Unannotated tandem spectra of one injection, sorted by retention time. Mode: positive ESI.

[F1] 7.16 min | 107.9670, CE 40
m/e	Rel. Int.
67.0549	999
81.0703	310
93.0572	147
55.0552	142
55.9647	91
92.0584	81
59.9349	79

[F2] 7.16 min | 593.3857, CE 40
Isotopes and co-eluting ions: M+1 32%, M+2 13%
m/e	Rel. Int.
593.3862	999
112.8952	73
535.3449	62
114.8917	34
65.9282	31
65.9346	26
405.2783	26
60.0499	23

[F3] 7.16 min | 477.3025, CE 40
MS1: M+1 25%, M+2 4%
m/e	Rel. Int.
477.2994	999
53.0299	27
53.0365	24
419.2550	5

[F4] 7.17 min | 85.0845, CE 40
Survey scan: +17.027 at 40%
m/e	Rel. Int.
69.0700	999
69.0335	981
58.0658	692
80.0750	655

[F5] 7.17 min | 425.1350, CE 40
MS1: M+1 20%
m/e	Rel. Int.
425.1295	999
85.0289	862
365.1928	292
112.8958	202
80.9482	105
139.9141	91

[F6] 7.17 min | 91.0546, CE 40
m/e	Rel. Int.
91.0545	999
65.0391	191
80.1526	22
54.3062	18

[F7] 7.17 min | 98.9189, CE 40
m/e	Rel. Int.
98.9194	999
58.0660	328
73.1047	232

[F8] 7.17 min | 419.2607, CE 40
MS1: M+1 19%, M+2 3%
m/e	Rel. Int.
419.2605	999
418.9945	6

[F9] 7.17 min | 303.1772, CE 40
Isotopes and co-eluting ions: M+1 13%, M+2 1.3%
m/e	Rel. Int.
303.1772	999
91.0546	8

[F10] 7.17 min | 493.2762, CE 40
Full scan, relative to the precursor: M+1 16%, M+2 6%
m/e	Rel. Int.
493.2767	999
184.0723	36
264.2675	33
112.8954	31
102.1280	26
114.8919	19
303.0729	18
80.9481	14
415.4816	14
435.2596	14

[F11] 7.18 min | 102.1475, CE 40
m/e	Rel. Int.
60.0813	999
74.0968	38
61.0845	36

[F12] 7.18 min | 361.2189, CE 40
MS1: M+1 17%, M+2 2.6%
m/e	Rel. Int.
361.2187	999
361.4323	7
361.3878	6

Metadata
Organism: Homo sapiens
Acquired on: Thermo Orbitrap Exploris 120
Material: whole blood
Method: positive ion mode, C18
This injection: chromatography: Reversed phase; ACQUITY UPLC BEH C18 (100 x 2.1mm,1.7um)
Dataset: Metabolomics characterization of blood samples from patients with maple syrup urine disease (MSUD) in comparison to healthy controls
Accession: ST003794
